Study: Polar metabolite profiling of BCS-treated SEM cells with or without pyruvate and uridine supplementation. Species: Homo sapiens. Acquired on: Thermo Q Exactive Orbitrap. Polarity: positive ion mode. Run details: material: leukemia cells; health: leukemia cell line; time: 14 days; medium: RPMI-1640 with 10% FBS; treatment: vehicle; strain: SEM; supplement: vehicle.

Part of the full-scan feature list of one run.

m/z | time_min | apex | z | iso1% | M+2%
283.189 | 3.31 | 4.9e4 | - | - | -
162.076 | 3.31 | 4.8e4 | - | - | -
261.241 | 3.31 | 4.2e4 | - | - | -
279.057 | 3.31 | 4.0e4 | - | - | -
152.128 | 3.31 | 3.9e4 | - | - | -
926.817 | 3.34 | 1.0e5 | - | - | -
290.268 | 3.34 | 8.8e4 | - | - | -
141.065 | 3.34 | 7.4e4 | - | - | -
280.161 | 3.34 | 6.7e4 | - | - | -
138.055 | 3.34 | 6.5e4 | - | - | -
353.114 | 3.34 | 6.4e4 | - | - | -
109.101 | 3.34 | 5.6e4 | - | - | -
190.107 | 3.36 | 1.6e5 | - | - | -
243.111 | 3.36 | 1.5e5 | - | - | -
290.122 | 3.36 | 8.7e4 | - | - | -
97.651 | 3.36 | 7.6e4 | - | - | -
325.101 | 3.36 | 6.8e4 | - | - | -
242.222 | 3.36 | 6.1e4 | - | - | -
174.148 | 3.36 | 5.9e4 | - | - | -
140.070 | 3.36 | 5.8e4 | - | - | -
403.302 | 3.36 | 5.8e4 | - | - | -
293.173 | 3.36 | 5.2e4 | - | - | -
284.293 | 3.36 | 4.5e4 | - | - | -
197.117 | 3.36 | 4.3e4 | - | - | -
253.127 | 3.39 | 1.1e5 | - | - | -
270.154 | 3.39 | 8.1e4 | - | - | -
239.175 | 3.39 | 7.9e4 | - | - | -
548.009 | 3.39 | 6.5e4 | - | - | -
663.019 | 3.39 | 4.8e4 | - | - | -
932.826 | 3.39 | 4.7e4 | - | - | -
202.143 | 3.39 | 4.3e4 | - | - | -
147.076 | 3.41 | 1.1e5 | - | - | -
343.003 | 3.41 | 9.8e4 | - | - | -
187.107 | 3.41 | 9.7e4 | - | - | -
600.057 | 3.41 | 7.4e4 | - | - | -
124.075 | 3.41 | 5.9e4 | - | - | -
559.994 | 3.41 | 5.8e4 | - | - | -
282.115 | 3.41 | 5.5e4 | - | - | -
272.185 | 3.41 | 5.5e4 | - | - | -
283.077 | 3.41 | 5.3e4 | - | - | -
365.204 | 3.41 | 5.1e4 | - | - | -
207.017 | 3.41 | 4.2e4 | - | - | -
192.123 | 3.41 | 4.1e4 | - | - | -
101.071 | 3.43 | 5.2e5 | - | - | -
194.084 | 3.43 | 1.0e5 | - | - | -
327.046 | 3.43 | 8.6e4 | - | - | -
272.060 | 3.43 | 7.5e4 | - | - | -
118.122 | 3.43 | 6.9e4 | - | - | -
482.402 | 3.43 | 6.1e4 | - | - | -
213.148 | 3.43 | 6.0e4 | - | - | -
137.096 | 3.43 | 5.9e4 | - | - | -
400.252 | 3.43 | 5.8e4 | - | - | -
555.923 | 3.43 | 4.6e4 | - | - | -
525.951 | 3.43 | 4.4e4 | - | - | -
71.085 | 3.43 | 3.9e4 | - | - | -
185.164 | 3.43 | 3.9e4 | - | - | -
894.843 | 3.46 | 2.7e5 | 1 | 43 | -
136.061 | 3.46 | 2.1e5 | - | - | -
172.116 | 3.46 | 1.5e5 | - | - | -
97.652 | 3.46 | 1.3e5 | - | - | -
900.851 | 3.46 | 1.0e5 | - | - | -
304.247 | 3.46 | 6.0e4 | - | - | -
329.096 | 3.46 | 5.3e4 | - | - | -
528.909 | 3.46 | 5.1e4 | - | - | -
309.168 | 3.46 | 5.1e4 | - | - | -
256.153 | 3.46 | 4.6e4 | - | - | -
599.054 | 3.48 | 3.3e5 | - | - | -
347.142 | 3.48 | 2.2e5 | - | - | -
137.070 | 3.48 | 1.6e5 | - | - | -
139.086 | 3.48 | 1.1e5 | - | - | -
97.101 | 3.48 | 7.5e4 | - | - | -
368.423 | 3.48 | 6.2e4 | - | - | -
158.190 | 3.48 | 5.9e4 | - | - | -
470.898 | 3.48 | 5.8e4 | - | - | -
384.293 | 3.48 | 5.3e4 | - | - | -
193.001 | 3.48 | 4.7e4 | - | - | -
532.013 | 3.51 | 2.5e5 | 1 | 27 | -
662.016 | 3.51 | 1.3e5 | - | - | -
201.086 | 3.51 | 1.3e5 | - | - | -
425.986 | 3.51 | 7.2e4 | - | - | -
125.107 | 3.51 | 7.0e4 | - | - | -
878.904 | 3.51 | 5.0e4 | - | - | -
119.085 | 3.51 | 3.9e4 | - | - | -
290.086 | 3.53 | 3.8e5 | - | - | -
881.868 | 3.53 | 2.8e5 | 1 | 53 | -
139.050 | 3.53 | 9.3e4 | - | - | -
157.071 | 3.53 | 8.5e4 | - | - | -
134.081 | 3.53 | 6.9e4 | - | - | -
253.154 | 3.53 | 5.9e4 | - | - | -
537.166 | 3.53 | 5.4e4 | - | - | -
791.617 | 3.53 | 4.6e4 | - | - | -
477.912 | 3.53 | 4.3e4 | - | - | -
506.254 | 3.53 | 4.2e4 | - | - | -
136.075 | 3.53 | 4.2e4 | - | - | -
753.551 | 3.53 | 4.0e4 | - | - | -
905.887 | 3.56 | 3.6e5 | 1 | 38 | 37
381.018 | 3.56 | 3.0e5 | 1 | 19 | -
241.058 | 3.56 | 1.5e5 | - | - | -
315.087 | 3.56 | 1.5e5 | - | - | -
271.318 | 3.56 | 1.4e5 | - | - | -
